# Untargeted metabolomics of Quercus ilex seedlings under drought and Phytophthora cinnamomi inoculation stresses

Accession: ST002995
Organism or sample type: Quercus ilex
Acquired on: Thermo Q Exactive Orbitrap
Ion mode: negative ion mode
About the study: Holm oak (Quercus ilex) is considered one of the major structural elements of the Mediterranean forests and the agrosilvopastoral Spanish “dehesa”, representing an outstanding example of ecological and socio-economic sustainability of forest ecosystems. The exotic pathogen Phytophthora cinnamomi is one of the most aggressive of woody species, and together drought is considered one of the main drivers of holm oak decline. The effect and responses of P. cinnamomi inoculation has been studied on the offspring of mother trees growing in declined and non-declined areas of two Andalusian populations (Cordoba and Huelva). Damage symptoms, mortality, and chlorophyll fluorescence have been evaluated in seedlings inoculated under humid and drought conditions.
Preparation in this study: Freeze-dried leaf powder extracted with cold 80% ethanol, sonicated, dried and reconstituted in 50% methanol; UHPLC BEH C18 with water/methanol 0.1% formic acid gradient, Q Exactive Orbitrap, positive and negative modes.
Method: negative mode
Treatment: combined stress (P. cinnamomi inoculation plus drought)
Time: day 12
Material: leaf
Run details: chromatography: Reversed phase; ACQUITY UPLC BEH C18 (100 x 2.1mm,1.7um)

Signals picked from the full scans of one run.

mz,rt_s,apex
96.970,338,2.8e7
112.986,340,3.3e8
439.182,340,1.1e7
269.140,341,4.2e7
96.970,341,2.8e7
535.218,341,1.0e7
569.187,342,1.8e7
248.960,344,2.0e7
463.089,345,4.0e7
551.213,345,2.3e7
505.208,345,9.6e6
365.181,345,9.8e6
447.057,347,2.0e7
96.970,347,2.7e7
287.056,347,1.6e7
375.166,349,1.2e7
583.260,349,1.0e7
463.089,349,7.0e7
300.999,350,9.2e7
435.108,352,1.7e7
96.970,352,2.7e7
112.986,352,3.2e8
553.250,353,1.7e7
112.986,354,3.3e8
579.208,354,2.1e7
345.155,356,1.5e7
467.167,356,1.4e7
405.176,356,1.1e7
571.218,356,1.1e7
96.970,358,2.6e7
377.181,358,1.1e7
599.104,359,4.2e7
433.078,359,2.5e7
112.985,359,3.3e8
449.203,360,5.0e7
453.198,362,2.4e7
116.928,362,1.2e7
405.176,362,1.2e7
96.970,363,2.7e7
435.108,364,1.8e7
